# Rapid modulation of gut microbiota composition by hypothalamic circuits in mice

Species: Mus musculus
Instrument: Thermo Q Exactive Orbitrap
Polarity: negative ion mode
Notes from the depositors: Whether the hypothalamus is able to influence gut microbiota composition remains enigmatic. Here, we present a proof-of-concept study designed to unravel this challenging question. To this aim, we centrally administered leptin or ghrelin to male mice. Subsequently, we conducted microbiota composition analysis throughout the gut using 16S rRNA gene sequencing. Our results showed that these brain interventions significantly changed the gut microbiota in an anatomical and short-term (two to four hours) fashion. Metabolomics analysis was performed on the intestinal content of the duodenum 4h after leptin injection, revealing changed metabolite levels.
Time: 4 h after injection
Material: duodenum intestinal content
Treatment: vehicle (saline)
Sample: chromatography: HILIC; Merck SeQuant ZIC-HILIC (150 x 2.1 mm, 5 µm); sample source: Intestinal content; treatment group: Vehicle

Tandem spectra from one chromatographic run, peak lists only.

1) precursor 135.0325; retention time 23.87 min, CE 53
92.026(100),
135.033(60),
65.015(47),
89.025(30),
66.010(17),
108.140(7)

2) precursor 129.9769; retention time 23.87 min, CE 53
61.988(100),
91.990(6),
88.018(3),
56.071(3),
70.989(2)

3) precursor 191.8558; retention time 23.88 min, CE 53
61.988(100),
145.864(59),
163.874(42),
91.992(13),
191.857(10)

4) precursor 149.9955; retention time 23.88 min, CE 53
149.997(100),
106.005(85),
67.815(85),
65.703(84),
58.643(81),
64.541(75),
68.355(73),
61.950(67)

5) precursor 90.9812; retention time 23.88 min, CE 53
59.985(100),
70.195(90),
68.388(89),
59.245(82),
74.242(81),
80.014(77),
71.331(73)

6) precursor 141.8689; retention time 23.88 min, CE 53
116.528(100),
137.450(92),
86.242(90),
121.360(89),
53.255(84),
75.920(84),
64.716(83)

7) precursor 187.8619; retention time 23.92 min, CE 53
61.988(100),
141.869(65),
159.880(45),
187.862(6)

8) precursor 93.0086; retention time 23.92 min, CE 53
75.973(100),
52.178(79)

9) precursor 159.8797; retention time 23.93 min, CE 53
141.870(100),
61.988(87),
159.880(76),
91.991(24),
139.850(15),
136.928(14),
121.105(13),
125.893(13),
55.948(13)

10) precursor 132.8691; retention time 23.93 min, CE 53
132.869(100),
68.996(52),
126.264(13),
74.609(13),
68.796(12),
54.343(11),
74.424(11),
54.241(11),
50.206(10)

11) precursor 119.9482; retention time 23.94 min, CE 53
61.988(100),
61.172(6),
101.602(6),
75.694(6),
73.220(6),
115.021(5),
52.859(5),
53.243(5),
62.114(5),
53.240(4)

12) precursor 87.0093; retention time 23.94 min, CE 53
87.009(100),
72.288(51),
72.645(49),
67.859(49),
62.583(46),
51.937(39)

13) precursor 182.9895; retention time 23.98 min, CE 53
68.996(100),
112.987(25)

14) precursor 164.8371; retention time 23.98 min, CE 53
164.838(100),
91.992(25),
82.150(13),
85.198(11),
131.397(10),
57.158(10),
81.455(10),
58.233(10)

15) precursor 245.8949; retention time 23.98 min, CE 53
61.988(100),
91.991(3)

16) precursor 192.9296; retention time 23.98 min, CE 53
90.934(100),
89.927(56),
127.783(31),
124.812(28),
67.991(25)

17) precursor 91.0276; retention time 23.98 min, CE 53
70.010(100),
75.928(84),
50.222(82),
59.469(74)

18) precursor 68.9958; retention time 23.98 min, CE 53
65.885(100),
62.323(88)

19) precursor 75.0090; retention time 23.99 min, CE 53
75.009(100),
69.788(9),
56.902(9)

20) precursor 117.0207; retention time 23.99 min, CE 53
73.030(100),
90.157(21),
113.354(20),
93.469(18),
99.926(16),
71.502(16),
75.222(15),
79.817(15),
86.726(15)

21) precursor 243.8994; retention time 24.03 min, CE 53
61.988(100),
89.926(4),
197.907(3),
243.898(3)

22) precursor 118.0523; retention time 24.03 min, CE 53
74.025(100),
93.986(85),
101.081(69),
100.927(54)

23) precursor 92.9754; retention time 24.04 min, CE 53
64.248(100),
69.569(94),
61.423(79)

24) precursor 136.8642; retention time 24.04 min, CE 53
91.990(100),
136.864(83),
93.035(41),
87.082(29)

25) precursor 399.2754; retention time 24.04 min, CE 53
386.073(100),
206.208(94),
73.905(88),
61.945(79)

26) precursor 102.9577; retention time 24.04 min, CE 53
59.014(100),
56.408(100),
93.715(97),
100.512(97),
100.519(81),
51.700(71)

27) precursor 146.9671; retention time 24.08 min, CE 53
61.988(100)

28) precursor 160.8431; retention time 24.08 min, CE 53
160.843(100),
131.008(3),
91.990(3),
85.030(2),
91.898(2),
84.953(2)

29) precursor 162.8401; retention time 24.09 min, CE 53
162.840(100),
61.988(15),
87.864(3),
68.955(3)

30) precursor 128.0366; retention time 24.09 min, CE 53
128.037(100),
91.991(22),
120.333(16),
89.819(15),
63.617(13),
94.271(12)
